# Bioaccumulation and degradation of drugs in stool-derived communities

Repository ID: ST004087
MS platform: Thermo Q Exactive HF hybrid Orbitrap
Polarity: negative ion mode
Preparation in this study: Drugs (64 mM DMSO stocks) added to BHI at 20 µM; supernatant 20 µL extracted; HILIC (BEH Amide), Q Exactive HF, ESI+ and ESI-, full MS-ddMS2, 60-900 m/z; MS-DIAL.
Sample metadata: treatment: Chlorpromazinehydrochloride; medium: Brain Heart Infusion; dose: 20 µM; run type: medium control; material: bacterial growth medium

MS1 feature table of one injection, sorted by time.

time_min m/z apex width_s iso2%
0.80 389.154 6.4e5 5 -
0.80 219.059 5.4e5 4 -
0.80 366.166 3.9e5 3 -
0.80 156.030 3.8e5 3 -
0.80 157.050 3.6e5 3 -
0.80 266.115 3.5e5 4 -
0.80 248.060 3.5e5 5 -
0.80 283.007 2.7e5 6 -
0.80 246.078 2.7e5 4 -
0.80 169.017 2.5e5 4 -
0.80 370.016 2.4e5 5 -
0.80 221.056 2.4e5 4 -
0.80 363.145 2.2e5 3 -
0.80 371.125 1.9e5 3 -
0.80 169.995 1.6e5 5 -
0.80 208.010 1.4e5 4 -
0.80 272.114 1.4e5 6 -
0.81 295.109 7.2e5 3 -
0.81 197.056 3.7e5 3 -
0.81 372.183 2.8e5 3 -
0.81 232.028 2.7e5 4 -
0.81 157.014 2.4e5 4 -
0.81 394.198 2.2e5 4 -
0.81 420.182 2.0e5 4 -
0.81 308.955 1.7e5 5 -
0.81 281.115 1.6e5 3 -
0.81 293.055 1.5e5 4 -
0.81 241.041 1.4e5 4 -
0.81 133.013 1.3e5 7 -
0.81 235.072 1.3e5 2 -
0.82 216.088 1.5e6 8 -
0.82 301.141 1.1e6 5 -
0.82 480.172 1.1e6 3 -
0.82 331.156 8.0e5 3 -
0.82 362.141 4.9e5 3 -
0.82 357.167 4.2e5 8 -
0.82 256.950 3.3e5 3 -
0.82 257.078 2.8e5 6 -
0.82 427.225 2.5e5 3 -
0.82 227.089 2.5e5 4 -
